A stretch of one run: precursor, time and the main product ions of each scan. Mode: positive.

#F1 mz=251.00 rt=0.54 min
strong (>30%): 98.984 174.992
weak (<5%): 193.001

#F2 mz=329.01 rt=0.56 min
strong (>30%): 174.992 251.000 252.997
medium (5-30%): 98.984 176.989 252.003 273.818

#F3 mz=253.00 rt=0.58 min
strong (>30%): 98.984 174.992 176.989
weak (<5%): 58.978 63.058 81.965 103.029 127.841 131.066 139.064 139.917 148.087 162.200 175.995 187.860 191.790 191.793 228.119

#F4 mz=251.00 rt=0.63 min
strong (>30%): 98.984 174.992

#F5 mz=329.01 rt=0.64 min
strong (>30%): 174.992 251.000 252.997
medium (5-30%): 98.984 176.989 252.003 273.818

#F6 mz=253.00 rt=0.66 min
strong (>30%): 98.984 174.992 176.989
weak (<5%): 55.953 88.123 90.006 91.042 105.013 119.017 136.826 145.958 187.148 211.807 226.757

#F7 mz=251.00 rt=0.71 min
strong (>30%): 98.984 174.992
weak (<5%): 216.019

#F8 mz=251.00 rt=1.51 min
strong (>30%): 98.984 174.992

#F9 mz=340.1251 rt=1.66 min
strong (>30%): 220.083 322.114
medium (5-30%): 248.078 266.088 323.060 323.118
weak (<5%): 202.072 221.086 249.081 267.093 272.845 273.818 284.079 304.103 305.140

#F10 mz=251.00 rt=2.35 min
strong (>30%): 98.984 174.992
weak (<5%): 193.003

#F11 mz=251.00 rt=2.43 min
strong (>30%): 98.984 174.992
weak (<5%): 193.002 216.018

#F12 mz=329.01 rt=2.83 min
strong (>30%): 174.992 251.000 252.997
medium (5-30%): 98.984 176.989 252.003 273.818

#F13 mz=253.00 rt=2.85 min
strong (>30%): 98.984 174.992 176.989
medium (5-30%): 175.995
weak (<5%): 57.971 86.066 112.100 117.961 141.161 144.154 147.924 155.956 172.801 176.786 205.214 218.066 231.280 239.916

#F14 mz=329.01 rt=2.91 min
strong (>30%): 174.992 251.000 252.997
medium (5-30%): 98.984 176.989 252.003 273.818

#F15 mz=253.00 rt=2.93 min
strong (>30%): 98.984 174.992 176.989
medium (5-30%): 175.995
weak (<5%): 75.904 79.041 83.913 84.010 87.076 89.038 116.084 128.130 130.000 168.089 182.933 212.154

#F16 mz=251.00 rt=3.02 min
strong (>30%): 98.984 174.992

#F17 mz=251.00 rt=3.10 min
strong (>30%): 98.984 174.992
weak (<5%): 175.026 193.002

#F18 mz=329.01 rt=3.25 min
strong (>30%): 174.992 251.000 252.997
medium (5-30%): 98.984 176.989 252.003 273.818

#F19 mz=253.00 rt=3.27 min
strong (>30%): 98.984 174.992 176.989
weak (<5%): 58.010 64.028 70.879 77.998 85.990 91.112 100.991 103.914 135.844 141.884 151.953 173.182 175.016 175.996

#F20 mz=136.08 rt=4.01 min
strong (>30%): 119.049
medium (5-30%): 58.994 61.920 72.941 76.013 91.054 91.940 100.924 101.882 120.098
weak (<5%): 62.952 114.042

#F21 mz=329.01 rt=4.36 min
strong (>30%): 174.992 251.000 252.997
medium (5-30%): 98.984 176.989 252.003
weak (<5%): 273.818

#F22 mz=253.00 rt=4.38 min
strong (>30%): 98.984 174.992 176.989
weak (<5%): 59.055 79.098 88.928 110.065 116.995 185.120 227.976 230.803

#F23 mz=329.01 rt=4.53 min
strong (>30%): 174.992 251.000 252.997
medium (5-30%): 98.984 176.989 252.003 273.818

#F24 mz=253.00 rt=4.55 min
strong (>30%): 98.984 174.992 176.989
medium (5-30%): 175.995
weak (<5%): 72.957 94.096 107.867 119.005 126.952 140.011 141.928 150.154 185.107 196.989 202.783 220.779

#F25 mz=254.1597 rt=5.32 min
strong (>30%): 145.048 163.059
medium (5-30%): 85.028 127.038 180.085
weak (<5%): 91.038

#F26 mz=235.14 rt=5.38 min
strong (>30%): 136.075 190.121
weak (<5%): 164.069

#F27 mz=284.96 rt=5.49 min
strong (>30%): 222.968
medium (5-30%): 124.999 160.976 186.991
weak (<5%): 98.984 248.983

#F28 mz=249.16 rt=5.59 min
strong (>30%): 136.076 204.138
medium (5-30%): 164.070
weak (<5%): 86.096 117.857 125.157 186.890 192.108 205.142

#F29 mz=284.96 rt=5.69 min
strong (>30%): 222.968
medium (5-30%): 124.999 160.976 186.991
weak (<5%): 248.983 267.133 273.817

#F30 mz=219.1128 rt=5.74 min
strong (>30%): 120.080 159.091 191.117 201.101
medium (5-30%): 160.075 174.090 177.101
weak (<5%): 203.142

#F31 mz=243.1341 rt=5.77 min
strong (>30%): 197.127
medium (5-30%): 86.096 132.101 141.065 215.117 225.122
weak (<5%): 129.065 243.132

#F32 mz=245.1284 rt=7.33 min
strong (>30%): 120.081 217.133
weak (<5%): 70.065 131.049 200.107 228.102

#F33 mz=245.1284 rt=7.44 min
strong (>30%): 120.081 217.133
weak (<5%): 70.065 131.049 200.107 228.102

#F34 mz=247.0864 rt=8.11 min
strong (>30%): 219.092
medium (5-30%): 125.892 185.071 205.779 213.067 220.076 220.095 247.087
weak (<5%): 71.008 119.834 141.874 167.853 169.918 208.880 215.761

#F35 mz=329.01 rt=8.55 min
strong (>30%): 174.992 251.000 252.997
medium (5-30%): 98.984 176.989 252.003 273.818

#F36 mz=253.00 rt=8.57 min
strong (>30%): 98.984 174.992 176.989
medium (5-30%): 175.995
weak (<5%): 65.910 70.902 94.109 102.925 114.054 118.999 127.937 135.820 140.010 186.149 198.992

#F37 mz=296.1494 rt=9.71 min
strong (>30%): 194.117 268.154 278.138
medium (5-30%): 148.112 176.107 204.102 222.112
weak (<5%): 153.139 206.117 212.092 273.818

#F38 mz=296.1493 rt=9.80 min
strong (>30%): 194.117 268.154 278.138
medium (5-30%): 148.112 176.107 204.102 222.112
weak (<5%): 153.139 212.092

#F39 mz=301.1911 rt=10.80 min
strong (>30%): 245.128
medium (5-30%): 153.139 246.132
weak (<5%): 97.076 199.123 210.136 255.185

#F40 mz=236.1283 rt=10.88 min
strong (>30%): 166.086
medium (5-30%): 120.081 190.122 218.117
weak (<5%): 179.107

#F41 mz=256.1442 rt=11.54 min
strong (>30%): 97.076 160.076
medium (5-30%): 120.968 134.855 154.125 156.015 161.079 175.951 228.003 252.225
weak (<5%): 80.982 99.861 121.061 166.174 180.034 213.137

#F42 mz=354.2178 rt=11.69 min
strong (>30%): 211.144
medium (5-30%): 212.147 273.818 335.241
weak (<5%): 144.081 251.175 252.219 284.080

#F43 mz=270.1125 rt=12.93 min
strong (>30%): 242.117
medium (5-30%): 210.091 238.086

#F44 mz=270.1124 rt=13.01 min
strong (>30%): 242.117
medium (5-30%): 210.091 238.086

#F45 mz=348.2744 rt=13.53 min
strong (>30%): 155.106 173.116 213.147 295.225
medium (5-30%): 149.132 177.127 277.215 313.235
weak (<5%): 109.101 135.116 159.116 273.816 330.262

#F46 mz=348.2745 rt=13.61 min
strong (>30%): 155.106 173.116 213.147 295.225
medium (5-30%): 109.101 149.132 177.126 277.215 313.235
weak (<5%): 135.116 159.116 273.816 330.262

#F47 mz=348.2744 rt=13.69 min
strong (>30%): 155.106 173.116 213.147 295.225
medium (5-30%): 109.101 149.132 177.126 277.214 313.235
weak (<5%): 135.116 159.116 273.816 330.261

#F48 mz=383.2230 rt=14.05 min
strong (>30%): 240.149
medium (5-30%): 144.081 241.153

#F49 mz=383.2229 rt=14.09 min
strong (>30%): 240.149
medium (5-30%): 144.081 241.153

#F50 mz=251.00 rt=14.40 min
strong (>30%): 98.984 174.992
weak (<5%): 137.035 173.023 173.174

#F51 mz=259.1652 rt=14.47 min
strong (>30%): 213.159
medium (5-30%): 230.117 241.154
weak (<5%): 231.120

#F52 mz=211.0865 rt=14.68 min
strong (>30%): 211.086
medium (5-30%): 169.076 193.076
weak (<5%): 183.149 185.071

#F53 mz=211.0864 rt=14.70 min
strong (>30%): 169.076 194.079 211.086
medium (5-30%): 170.079 183.149 185.071
weak (<5%): 57.997 89.002 112.097 116.087 123.990 128.089 138.126 155.130 186.074 192.803 194.118 207.151

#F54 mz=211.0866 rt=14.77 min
strong (>30%): 211.086
medium (5-30%): 169.076 193.076
weak (<5%): 183.149 185.071

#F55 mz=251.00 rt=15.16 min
strong (>30%): 98.984 174.992
weak (<5%): 72.058 123.143 128.896 135.942 145.840 147.816 234.828 235.094

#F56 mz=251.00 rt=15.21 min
strong (>30%): 98.984 174.992
weak (<5%): 112.106 129.908 175.092 191.059 198.998 204.141 244.819

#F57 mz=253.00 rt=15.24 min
strong (>30%): 98.984 174.992 176.989
weak (<5%): 68.971 86.970 96.132 109.084 109.906 155.973 156.029 160.113 162.143 185.200 187.881 190.205 205.136 213.131

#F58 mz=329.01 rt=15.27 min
strong (>30%): 174.992 251.000 252.997
medium (5-30%): 98.984 176.989 252.003 273.818 311.221
weak (<5%): 293.211

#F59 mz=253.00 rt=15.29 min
strong (>30%): 98.984 174.992 176.989
medium (5-30%): 175.996
weak (<5%): 74.028 85.916 86.975 100.931 118.144 129.169 138.855 147.052 153.908 162.855 166.959 180.834 192.017 213.133

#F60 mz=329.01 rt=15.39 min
strong (>30%): 174.992 251.000 252.997
medium (5-30%): 98.984 176.989 252.003 273.818 293.211 311.221
weak (<5%): 144.081 275.200

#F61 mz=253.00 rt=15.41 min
strong (>30%): 98.984 174.992 176.989
weak (<5%): 85.094 90.048 138.049 147.044 243.949 250.752

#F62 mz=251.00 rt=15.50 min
strong (>30%): 98.984 174.992
weak (<5%): 69.036 104.042 105.049 163.062 202.874 213.858

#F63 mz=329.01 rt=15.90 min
strong (>30%): 174.992 251.000 252.997
medium (5-30%): 98.984 176.989 252.003 273.817

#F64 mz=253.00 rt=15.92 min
strong (>30%): 98.984 174.992 176.989
medium (5-30%): 175.995
weak (<5%): 63.921 63.977 73.917 84.933 100.956 103.966 104.982 105.060 136.087 139.937 189.101 199.083 200.095

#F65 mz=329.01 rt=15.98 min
strong (>30%): 174.992 251.000 252.997
medium (5-30%): 98.984 176.989 252.003 273.818

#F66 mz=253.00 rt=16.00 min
strong (>30%): 98.984 174.992 176.989
medium (5-30%): 175.995
weak (<5%): 83.006 84.006 128.969 157.012 173.832 177.169 182.114

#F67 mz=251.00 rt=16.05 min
strong (>30%): 98.984 174.992
weak (<5%): 143.107 148.156 154.961 238.975

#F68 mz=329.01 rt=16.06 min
strong (>30%): 174.992 251.000 252.997
medium (5-30%): 98.984 176.989 252.004

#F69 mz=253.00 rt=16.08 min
strong (>30%): 98.984 174.992 176.989
medium (5-30%): 63.068
weak (<5%): 92.047 141.935 142.046 173.081 176.080 191.972 198.899 201.146 201.202 222.164 223.195 224.079 224.097 230.924

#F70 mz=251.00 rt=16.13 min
strong (>30%): 98.984 174.992
weak (<5%): 82.876 97.957 177.890 204.051 204.109 205.857

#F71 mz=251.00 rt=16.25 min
strong (>30%): 98.984 174.992
weak (<5%): 62.983 67.099 77.944 104.050 107.921 124.870 140.893 174.075 193.001 215.083 216.017 219.280 223.934 244.025 249.055

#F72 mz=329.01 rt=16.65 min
strong (>30%): 174.992 251.000 252.997
medium (5-30%): 98.984 176.989 185.107 188.164 252.003 273.818
weak (<5%): 301.132 311.221 319.142

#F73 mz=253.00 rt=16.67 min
strong (>30%): 98.984 174.992 176.989
weak (<5%): 63.060 76.049 81.997 83.069 95.087 101.929 120.148 153.045 175.995 187.928 193.922 213.194 215.757

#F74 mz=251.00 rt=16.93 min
strong (>30%): 98.984 174.992
weak (<5%): 96.123 123.117 151.069 153.809 156.848 187.862 202.103 241.132

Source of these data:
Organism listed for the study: Bacteria
Instrument: LTQ Orbitrap
Material: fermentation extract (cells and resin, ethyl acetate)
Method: LTQ Orbitrap positive mode
Medium: ISP-2 broth with sea salt
Strain: isolate KP129
Study: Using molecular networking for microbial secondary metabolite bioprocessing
